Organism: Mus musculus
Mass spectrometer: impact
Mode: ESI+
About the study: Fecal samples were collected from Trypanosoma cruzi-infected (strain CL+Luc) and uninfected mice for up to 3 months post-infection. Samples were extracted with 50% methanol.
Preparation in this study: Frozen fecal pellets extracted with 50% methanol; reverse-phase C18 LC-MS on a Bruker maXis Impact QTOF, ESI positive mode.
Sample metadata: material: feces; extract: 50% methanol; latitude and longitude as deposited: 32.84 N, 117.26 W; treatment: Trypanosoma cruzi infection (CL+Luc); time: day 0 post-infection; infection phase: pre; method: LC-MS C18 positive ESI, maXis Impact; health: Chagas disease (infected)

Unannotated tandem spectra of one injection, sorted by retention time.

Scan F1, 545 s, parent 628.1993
73.0519 11
117.0944 7
149.0478 6
223.0668 61
224.0674 12
225.0460 24
226.0486 6
267.0027 9
281.0521 11
285.0123 42
286.0118 11
287.0086 6
297.0833 8
299.0636 55
300.0640 16
301.0645 7
341.0174 6
355.0717 100
356.0716 42
357.0704 18
359.0300 28
360.0303 9
371.1017 22
372.1030 8
373.0904 6
429.0872 7
625.0702 7
625.4022 7

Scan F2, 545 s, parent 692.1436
87.0485 27
89.0639 46
99.0857 54
115.0795 51
117.0949 100
133.0892 80
144.0800 31
157.1262 50
175.1360 99
176.1396 26
177.1169 52
233.1770 50
389.2491 29
391.2307 28
396.2429 31
435.2613 25
447.2867 35
505.3310 29
509.2943 25
551.3344 26
563.3811 45
567.3309 26
621.4094 28
639.3942 30
681.4507 25
683.4232 24
688.8040 24
689.1181 23

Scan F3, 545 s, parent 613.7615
87.0482 37
117.0963 100
133.0890 41
175.1358 86
177.1175 44
223.0669 44
233.1763 41
285.0119 53
313.2002 48
331.2097 44
349.1867 44
355.0722 86
356.0726 45
357.0662 31
371.1042 44
389.2499 93
407.2296 41
447.2882 89
448.2999 33
465.2696 30
505.3344 74
505.8221 28
563.3753 54
581.3539 46
610.3996 42
610.7441 28
611.3897 77
611.8951 89

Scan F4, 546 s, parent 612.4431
87.0492 37
117.0954 49
133.0907 38
157.1051 24
175.1347 40
177.1142 20
223.0645 18
233.1793 35
285.0108 38
299.0645 19
313.1977 29
331.2079 35
349.1872 28
355.0714 100
356.0711 21
359.0335 24
371.2407 23
389.2491 68
447.2922 55
448.2983 18
465.2699 26
505.3310 42
523.3040 24
563.3728 47
581.3508 46
610.0682 26
610.3967 43
610.7361 36

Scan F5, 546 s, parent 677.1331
87.0479 37
89.0644 64
99.0853 50
108.0900 24
115.0798 28
117.0952 86
133.0893 100
157.1250 34
175.1367 65
177.1161 45
233.1763 34
305.1597 27
389.2393 29
391.2313 26
447.2899 36
463.2898 32
477.3002 24
505.3210 28
507.3081 19
551.3408 30
565.3510 25
567.3323 20
593.3882 21
623.4011 20
637.4126 21
651.4316 21
674.1099 22
674.4437 34

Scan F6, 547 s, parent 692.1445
81.0757 22
87.0481 32
89.0637 37
99.0863 47
108.0904 22
115.0803 34
117.0943 100
133.0906 58
157.1111 22
157.1282 32
175.1341 68
177.1184 35
233.1755 29
313.2026 29
331.2155 25
355.2649 39
389.2515 36
435.2484 20
447.2886 61
505.3333 23
549.3534 20
563.3760 23
579.3746 21
653.4136 22
679.4547 27
681.4338 21
689.1195 19
689.4500 28

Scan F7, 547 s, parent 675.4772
87.0487 32
89.0644 33
99.0842 19
108.0918 25
115.0771 22
117.0961 100
133.0907 66
134.0926 21
157.1269 32
175.1362 52
177.1150 44
188.1052 19
233.1788 19
333.1878 21
391.2340 29
393.2116 18
405.2521 22
447.2898 23
449.2758 21
491.3187 18
521.3296 18
579.3698 19
621.4146 18
637.4084 20
639.3992 28
651.4222 18
673.4376 20
673.7662 28

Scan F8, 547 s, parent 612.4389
87.0482 22
89.0641 11
99.0842 25
115.0818 12
117.0945 41
133.0874 14
157.1292 11
175.1365 19
223.0658 15
233.1792 17
285.0106 14
313.1985 21
331.2079 19
349.1840 17
355.0774 25
356.0704 13
389.2523 35
447.2939 46
463.2886 11
465.2814 13
505.3289 24
506.3336 11
563.3763 25
581.3514 12
586.3844 12
610.0626 100
610.3967 90
610.7280 74

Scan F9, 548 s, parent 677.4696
87.0491 33
89.0636 21
115.0777 38
117.0947 100
133.0905 65
144.0783 20
157.1079 25
157.1275 54
175.1359 73
177.1169 53
233.1754 34
313.2011 36
375.2310 21
389.2499 35
426.2500 18
433.2820 20
447.2934 28
463.2916 18
493.3000 22
505.3371 26
521.3293 19
535.3472 22
537.3316 20
563.3660 30
625.3841 22
651.4258 22
655.3864 19
674.4415 31

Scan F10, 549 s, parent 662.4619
87.0501 19
89.0632 23
99.0845 19
108.0890 16
115.0796 26
117.0946 100
133.0894 41
144.0778 17
175.1357 41
233.1761 18
305.1601 15
389.2510 19
391.2294 15
405.2430 14
407.2274 17
447.2898 24
449.2700 15
593.3889 19
621.4249 17
623.3963 15
637.4164 19
639.3921 15
659.4382 50
659.6976 38
659.7659 22
659.9385 24
660.1942 20
660.4302 14

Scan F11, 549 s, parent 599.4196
115.0820 22
117.0942 63
144.0830 27
175.1367 75
177.1178 56
186.1291 29
215.1479 29
233.1765 25
305.1595 32
313.1996 37
331.2105 43
363.2004 41
371.2478 25
389.2520 100
421.2436 37
425.7716 29
445.2767 25
447.2936 76
448.2956 38
454.2842 42
479.2716 26
505.3315 61
512.3252 24
561.3596 31
563.3702 34
595.3702 33
596.0591 33
596.3895 38

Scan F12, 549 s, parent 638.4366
87.0488 100
89.0653 33
103.0433 21
108.0902 22
115.0805 28
117.0955 95
133.0881 41
157.1239 21
175.1354 67
177.1158 19
233.1783 29
313.2036 24
331.2079 22
371.2434 38
388.2388 23
389.2523 45
447.2930 48
448.2914 20
505.3347 39
506.3405 26
547.3732 19
549.3538 20
595.3317 19
621.4258 45
635.0877 84
635.1491 47
635.4086 29
636.1478 20

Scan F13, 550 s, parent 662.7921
87.0484 22
89.0638 23
99.0836 45
117.0944 100
133.0898 75
144.0814 35
157.1251 35
166.0940 30
175.1350 67
177.1160 36
233.1793 27
347.2048 23
389.2481 60
447.2896 51
491.3138 25
505.3341 49
521.3326 21
549.3481 29
551.3437 21
563.3754 55
567.3382 24
621.4154 34
659.4434 58
659.6959 99
659.7656 31
659.9520 43
660.2037 30
660.4517 45

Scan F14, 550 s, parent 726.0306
87.0484 19
99.0856 31
108.0898 21
115.0797 33
117.0949 100
133.0883 23
137.1112 18
157.1067 20
157.1274 31
175.1367 79
186.1280 21
215.1487 14
233.1778 56
244.1671 14
291.2190 20
313.2033 21
331.2102 23
371.2417 16
389.2503 31
447.2961 59
487.3268 14
505.3338 57
563.3774 49
621.4141 31
679.4616 35
722.8029 19
723.1312 16
723.4641 14

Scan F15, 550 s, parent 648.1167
87.0488 32
89.0653 21
115.0798 35
117.0945 100
133.0888 41
151.0888 26
157.1258 34
175.1354 73
186.1273 19
233.1771 33
375.2368 20
389.2505 27
419.2596 21
425.2629 23
447.2937 25
449.2682 31
477.3046 20
493.2978 21
505.3363 36
535.3409 26
563.3768 20
609.3810 22
621.4264 25
623.3978 23
644.7512 30
645.0887 34
645.4178 23

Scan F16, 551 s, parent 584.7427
89.0644 31
115.0761 25
117.0950 100
151.0896 27
184.8953 26
233.1751 32
239.1527 24
261.1364 31
299.1396 35
301.1551 24
313.2011 53
319.1774 32
331.2099 62
351.2248 26
377.2140 47
389.2545 68
432.2729 31
447.2950 79
487.3235 26
505.3315 45
506.3438 26
519.3307 30
549.3641 23
551.3362 43
563.3746 55
581.3767 68
582.3691 31
582.8752 41

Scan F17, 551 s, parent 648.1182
87.0485 37
89.0636 28
99.0850 26
115.0807 30
117.0963 100
133.0896 51
157.1265 24
175.1365 67
177.1139 26
233.1783 48
331.2141 20
349.1845 20
377.2189 25
389.2499 39
391.2272 22
405.2463 25
419.2600 22
447.2878 36
477.3049 26
505.3352 38
506.3358 21
563.3729 32
593.3832 21
609.3825 25
621.4186 37
623.3973 27
625.3843 26
645.0975 24

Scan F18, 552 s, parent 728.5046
87.0479 2
99.0851 3
115.0783 2
117.0951 9
133.0897 2
157.1075 4
175.1358 8
177.1163 2
186.1286 4
215.1492 3
233.1771 5
313.2002 3
331.2112 3
371.2380 3
389.2529 9
390.2565 3
429.2827 2
447.2926 9
448.2985 3
505.3361 8
506.3412 3
563.3767 9
564.3797 3
621.4175 6
622.4241 2
679.4577 6
680.4617 2
728.4993 100

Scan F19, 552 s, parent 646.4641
81.0349 22
87.0485 31
99.0836 28
115.0787 34
117.0944 100
133.0889 52
157.1272 27
175.1350 69
177.1147 22
233.1776 48
331.2077 25
361.2204 27
389.2523 63
393.2103 27
433.2821 24
447.2936 55
505.3419 44
535.3416 24
563.3777 43
593.3914 27
621.4189 22
623.3942 21
625.3781 27
643.4163 42
643.6583 25
644.0934 33
644.4149 35
644.7524 38

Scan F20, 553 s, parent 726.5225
87.0491 27
89.0642 33
99.0848 42
108.0909 20
115.0790 49
117.0954 100
133.0903 45
144.0801 16
157.1090 23
157.1260 39
175.1356 88
177.1162 29
186.1264 29
215.1494 21
233.1783 44
313.1985 30
331.2114 33
371.2378 20
389.2509 66
447.2941 66
487.3201 15
503.3192 16
505.3357 73
563.3762 61
621.4179 50
667.4224 16
679.4604 47
680.4646 16

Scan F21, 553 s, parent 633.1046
87.0483 27
89.0633 27
115.0803 21
117.0950 100
133.0901 28
144.0809 20
157.1277 30
175.1364 40
233.1764 24
313.2003 17
331.2127 17
349.1858 19
361.2217 18
371.2428 20
389.2495 27
407.2281 18
419.2643 19
433.2767 19
435.2572 18
447.2885 38
505.3333 24
506.3405 22
507.3124 17
563.3787 22
621.4202 21
623.4014 20
630.4113 18
631.4052 17

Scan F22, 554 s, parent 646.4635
87.0493 25
89.0644 28
99.0852 29
115.0787 34
117.0943 100
133.0912 35
157.1236 22
175.1356 43
177.1158 42
186.1276 26
233.1787 30
331.2096 23
351.2235 23
371.2402 27
382.2266 22
389.2531 53
393.2130 26
411.2469 30
438.2928 30
447.2946 63
505.3322 62
563.3713 51
621.4171 33
625.3776 31
643.4180 32
644.0852 45
644.4235 54
644.7582 32

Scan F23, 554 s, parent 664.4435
87.0493 13
89.0651 7
99.0847 10
115.0801 5
117.0947 16
133.0909 5
157.1265 7
166.0955 5
175.1362 20
233.1787 7
313.2009 5
371.2460 6
389.2544 13
404.2383 6
433.2593 9
437.2367 10
447.2932 20
491.3041 6
505.3335 18
506.3373 5
520.3213 5
549.3492 8
553.3184 7
563.3765 9
611.3673 7
612.3663 5
621.4216 11
664.4395 100

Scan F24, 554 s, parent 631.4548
87.0480 23
99.0860 23
108.0902 20
115.0788 32
117.0951 100
133.0907 37
157.1267 44
175.1358 62
177.1152 28
233.1798 23
285.0132 21
331.2057 21
349.1850 32
355.0721 37
356.0742 23
371.2422 28
389.2481 39
407.2235 24
447.2946 44
448.2973 25
449.2741 21
476.2968 29
505.3264 40
563.3741 45
581.3555 24
621.4182 30
629.0466 20
629.4079 30

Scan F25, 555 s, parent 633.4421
87.0486 34
89.0644 24
99.0864 29
108.0895 20
115.0814 22
117.0948 80
133.0893 35
157.1227 21
175.1358 57
233.1760 23
313.1974 30
331.2121 23
349.1851 18
371.2386 24
389.2501 64
445.2757 17
447.2914 100
448.2980 20
476.3004 19
505.3339 54
523.3125 19
535.3408 17
563.3760 51
564.3741 19
581.3484 24
621.4178 44
630.0741 20
630.4154 17

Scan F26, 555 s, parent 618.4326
99.0852 51
115.0782 39
117.0951 96
133.0897 51
157.1253 65
173.1004 28
175.1366 100
177.1169 41
197.1187 28
233.1784 48
313.1999 61
363.1996 30
389.2524 65
391.2290 37
419.2659 40
421.2353 28
433.2853 32
435.2540 35
447.2910 63
505.3364 49
540.0076 34
563.3746 49
565.3677 28
595.3755 33
607.4011 29
615.4122 44
615.7356 36
616.0711 52

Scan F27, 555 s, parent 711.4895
87.0491 23
89.0645 39
99.0846 66
115.0800 38
117.0944 100
133.0894 75
144.0822 28
157.1255 52
175.1360 69
177.1167 49
233.1767 45
349.1866 23
363.2020 24
389.2375 22
405.2498 19
407.2237 20
417.2707 21
463.2850 23
505.3225 20
507.3078 23
667.4231 32
669.4056 21
681.4387 20
683.4164 25
707.9706 20
708.1266 38
708.4695 36
708.7913 22

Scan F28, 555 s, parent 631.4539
115.0778 32
117.0952 100
133.0899 23
157.1250 22
175.1351 38
197.1191 26
233.1772 36
313.2007 36
331.2140 24
349.1854 32
355.0748 23
371.2442 23
389.2483 57
390.2514 22
407.2245 26
409.2689 26
418.2585 24
433.2771 21
447.2935 86
465.2661 25
505.3325 74
506.3375 22
523.3086 24
563.3730 46
564.3740 26
621.4116 41
629.4099 49
629.7444 59

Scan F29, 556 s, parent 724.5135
89.0632 16
99.0845 33
108.0919 24
115.0785 39
117.0953 100
133.0918 40
157.1079 19
157.1271 39
175.1368 79
177.1157 24
186.1275 23
215.1503 15
233.1774 37
291.2194 15
313.2000 18
331.2086 15
389.2496 30
447.2952 55
448.2940 15
505.3353 47
563.3745 32
564.3807 20
621.4177 30
679.4539 29
698.8027 16
722.1275 25
722.4706 26
722.8026 24

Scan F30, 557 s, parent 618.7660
87.0492 28
89.0645 30
99.0847 40
115.0785 38
117.0944 100
133.0889 49
144.0806 39
157.1106 27
173.1027 42
175.1355 97
177.1161 32
305.1530 35
363.1998 45
371.2407 35
389.2525 89
421.2392 28
429.2870 28
447.2935 100
448.2971 29
454.2849 28
479.2861 35
483.3080 30
491.3177 28
505.3357 95
537.3334 27
563.3774 34
615.4081 30
615.7357 29

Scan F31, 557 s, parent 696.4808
87.0489 30
89.0642 40
99.0849 44
115.0792 45
117.0956 84
133.0899 100
151.0869 21
157.1250 44
175.1362 84
177.1171 45
233.1797 38
305.1589 19
361.2216 20
377.2126 23
389.2362 20
403.2520 21
425.2632 20
447.2835 22
461.2954 21
505.3369 26
537.3262 22
551.3428 27
579.3726 26
623.4077 21
639.3954 22
653.4045 21
693.4546 38
693.7907 21

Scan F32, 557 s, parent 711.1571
87.0472 24
89.0639 24
99.0844 44
115.0795 29
117.0951 100
133.0895 47
157.1252 42
166.0938 26
175.1378 82
177.1157 43
188.1068 23
233.1760 44
291.2191 24
389.2433 25
405.2474 18
419.2592 20
447.2941 19
563.3754 21
593.3820 19
651.4258 19
681.4417 21
707.4653 33
707.7310 18
707.7924 42
708.1308 32
708.4667 34
708.8066 17
709.4700 17

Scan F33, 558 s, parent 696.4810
87.0476 19
99.0849 32
115.0784 15
117.0944 100
133.0888 54
144.0815 22
157.1252 32
173.1012 15
175.1358 72
177.1148 35
186.1273 19
233.1775 28
333.1902 16
389.2444 26
393.2063 17
405.2502 16
410.2560 16
419.2610 18
433.2754 19
447.2856 22
449.2735 16
463.2900 17
491.3173 17
505.3333 15
681.4475 15
693.4545 20
694.1186 16
696.4745 43

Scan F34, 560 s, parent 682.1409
87.0478 40
89.0643 49
99.0850 65
115.0787 51
117.0951 100
133.0895 89
151.0902 30
157.1252 66
175.1361 63
177.1146 50
233.1792 43
389.2516 40
405.2514 38
435.2629 26
447.2937 41
449.2750 30
463.2906 31
477.3056 31
479.2917 29
505.3319 33
535.3462 33
563.3744 35
595.3770 29
651.4247 27
667.4242 29
679.1080 40
679.4451 51
679.9415 28

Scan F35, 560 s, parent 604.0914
87.0501 41
89.0648 26
117.0945 91
133.0889 48
151.0906 36
157.1268 28
175.1374 72
186.1263 35
261.1353 27
313.2004 33
331.2114 44
345.2124 34
371.2436 29
377.2181 46
389.2533 100
403.2498 33
433.2768 27
435.2592 49
447.2939 90
461.2922 61
490.3122 31
493.3058 35
505.3352 81
506.3363 25
551.3448 44
563.3768 60
564.3793 27
601.1546 26

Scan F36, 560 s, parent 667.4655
87.0484 56
89.0644 29
99.0852 32
115.0796 30
117.0950 100
133.0902 24
157.1250 21
175.1358 39
177.1148 19
233.1795 18
319.1743 17
361.2213 18
377.2141 17
391.2309 18
405.2474 19
425.2672 19
447.2975 30
493.3005 17
505.3347 28
535.3452 19
551.3445 17
563.3735 21
595.3735 26
623.3969 17
651.4328 20
664.1093 20
664.4420 35
664.7684 19

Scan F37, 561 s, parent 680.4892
87.0482 31
89.0640 34
99.0853 50
108.0892 19
115.0791 36
117.0949 100
133.0900 76
157.1253 40
175.1359 54
177.1156 33
233.1765 37
380.2431 22
389.2491 33
393.2149 19
396.2392 18
447.2964 38
490.3105 19
505.3350 41
507.3164 21
563.3770 27
579.3734 20
593.3903 19
621.4155 26
637.4038 21
639.3991 19
677.4150 52
678.4407 40
678.7776 42

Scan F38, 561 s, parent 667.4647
87.0490 54
89.0632 20
99.0839 27
115.0786 36
117.0954 100
133.0896 50
157.1249 33
175.1364 56
177.1148 23
233.1782 33
361.2232 22
389.2461 21
419.2639 21
435.2590 21
447.2874 34
449.2712 24
463.2899 22
505.3196 26
521.3300 17
535.3384 19
563.3737 29
609.3826 19
621.4227 20
651.4335 21
653.4133 19
664.1001 21
664.4362 33
664.7741 28

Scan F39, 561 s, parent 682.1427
89.0647 29
99.0858 42
115.0804 41
117.0949 100
133.0898 62
157.1277 40
175.1364 97
177.1155 26
233.1774 56
389.2539 48
405.2506 30
437.2349 26
447.2907 61
448.2950 23
491.3107 27
505.3351 65
553.3240 23
563.3787 48
607.3944 29
611.3635 23
621.4183 39
637.4107 26
665.4442 24
669.4032 44
678.7773 42
679.1125 40
679.4553 61
680.4654 24

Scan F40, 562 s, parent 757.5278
87.0495 3
99.0847 7
115.0806 4
117.0950 16
133.0899 3
157.1069 4
157.1255 7
175.1363 11
186.1269 5
215.1489 4
233.1775 7
291.2201 3
313.2007 4
331.2111 3
371.2411 3
389.2527 10
447.2924 12
448.2973 3
505.3349 11
506.3400 3
563.3774 11
621.4189 8
622.4232 3
679.4604 8
680.4645 3
737.5027 7
738.5077 3
757.5210 100

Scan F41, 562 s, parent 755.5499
87.0472 19
99.0841 33
108.0904 14
115.0782 19
117.0950 100
133.0909 23
157.1085 26
157.1260 42
175.1361 78
186.1274 27
215.1477 14
233.1778 41
291.2211 17
313.2018 24
331.2118 22
371.2399 13
389.2548 55
447.2928 65
448.2988 16
505.3354 61
506.3416 12
563.3760 64
564.3807 17
621.4224 51
622.4198 14
679.4641 32
737.5062 35
738.5071 13

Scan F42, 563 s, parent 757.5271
99.0855 3
115.0786 3
117.0953 13
133.0896 2
157.1066 5
157.1250 5
175.1365 11
186.1271 7
215.1498 3
233.1775 6
313.2038 3
331.2108 4
371.2431 3
389.2525 10
390.2565 3
438.2886 3
447.2930 13
448.2979 2
505.3345 12
563.3754 11
564.3776 3
621.4180 11
622.4208 4
679.4581 7
680.4628 3
737.5032 6
738.5045 3
757.5209 100

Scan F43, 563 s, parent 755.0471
87.0486 18
99.0854 34
108.0906 19
115.0793 29
117.0946 100
133.0899 23
157.1084 29
157.1250 39
175.1362 88
186.1277 35
215.1486 22
233.1776 56
291.2187 15
313.2011 22
331.2068 20
371.2402 14
389.2524 69
390.2550 16
447.2928 92
448.2989 19
505.3340 70
506.3373 17
563.3754 56
564.3815 22
621.4184 53
622.4188 24
679.4588 45
737.5045 35

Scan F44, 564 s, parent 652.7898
87.0493 24
89.0640 37
99.0847 34
115.0813 25
117.0952 100
133.0882 44
157.1263 43
175.1370 51
177.1131 27
233.1786 37
389.2488 25
419.2648 33
421.2438 22
447.2936 34
463.2901 19
468.3053 19
477.3028 20
491.3198 19
505.3340 35
535.3404 18
563.3815 35
593.3857 19
607.4069 18
621.4127 20
649.1873 19
649.4395 27
649.7617 31
650.4190 21

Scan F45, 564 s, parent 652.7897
87.0485 35
89.0639 25
99.0850 31
115.0788 35
117.0948 100
133.0890 41
175.1361 41
177.1175 27
233.1779 30
313.2029 21
331.2088 27
349.1826 22
380.2450 19
389.2500 52
407.2253 22
421.2426 23
433.2741 21
447.2895 68
449.2744 19
476.3059 21
505.3310 61
523.3032 24
563.3669 45
581.3464 23
621.4194 47
639.3935 35
649.4270 37
649.7688 25

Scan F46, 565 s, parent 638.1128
87.0483 31
89.0638 36
99.0851 41
115.0787 59
117.0945 100
133.0894 40
157.1282 45
175.1365 69
177.1146 33
233.1781 35
313.2004 31
389.2544 70
419.2616 36
433.2750 32
447.2940 48
467.3145 32
505.3401 49
525.3504 29
563.3726 53
621.4178 61
623.4034 28
634.7485 34
635.0898 48
635.4166 64
635.6646 61
635.9141 92
636.1705 40

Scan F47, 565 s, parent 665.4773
87.0499 22
99.0849 16
115.0796 12
117.0957 42
133.0885 25
157.1264 21
175.1368 27
233.1771 18
313.1973 13
331.2093 17
371.2375 19
389.2527 35
393.2105 25
411.2479 12
440.2702 15
447.2928 45
451.2531 16
469.2895 12
505.3369 28
527.3350 14
563.3785 36
567.3321 12
621.4234 29
625.3741 13
639.7579 17
640.0928 13
663.4329 100
663.7662 97

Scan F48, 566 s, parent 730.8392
87.0496 24
89.0644 30
99.0843 30
115.0794 27
117.0950 100
133.0894 37
144.0821 18
157.1262 33
166.0928 14
175.1365 53
177.1144 21
195.1265 15
233.1776 38
349.1856 15
463.2915 19
505.3297 24
579.3710 15
667.4287 15
681.4410 14
683.4137 14
709.4648 17
711.4501 24
725.4639 21
727.4679 40
727.8102 28
728.1461 16
728.5009 46
728.9995 25

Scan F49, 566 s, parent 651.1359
99.0830 23
115.0796 30
117.0945 53
133.0900 25
157.1266 22
175.1364 58
186.1264 20
233.1800 24
313.2009 26
331.2090 34
349.1852 39
371.2411 20
389.2513 56
447.2916 66
476.2975 18
505.3304 68
523.3107 20
563.3737 61
621.4200 46
639.3940 24
648.1852 19
648.4376 61
648.6936 90
648.7545 100
648.9434 64
649.0934 86
649.1818 28
649.4274 71

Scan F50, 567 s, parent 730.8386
87.0485 28
89.0647 23
99.0843 49
108.0907 28
115.0793 24
117.0948 100
133.0905 45
157.1253 30
166.0949 17
175.1367 74
177.1143 30
233.1795 42
389.2500 19
447.2916 19
505.3342 28
535.3532 22
579.3726 20
581.3530 19
622.4185 18
695.4660 20
709.4725 19
711.4580 18
727.1369 24
727.4739 49
727.8108 27
728.4948 40
728.9940 30
729.2411 23

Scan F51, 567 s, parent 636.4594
87.0491 34
99.0849 43
108.0900 22
115.0794 22
117.0955 79
133.0893 45
175.1364 73
177.1151 24
233.1770 36
313.2049 28
363.2029 26
380.2500 25
389.2542 55
425.2619 24
438.2890 20
447.2935 100
448.3028 20
483.3085 24
491.3217 20
505.3340 66
535.3444 21
563.3787 31
570.3709 21
595.3662 29
621.4168 35
634.0708 28
634.4079 37
634.7477 40
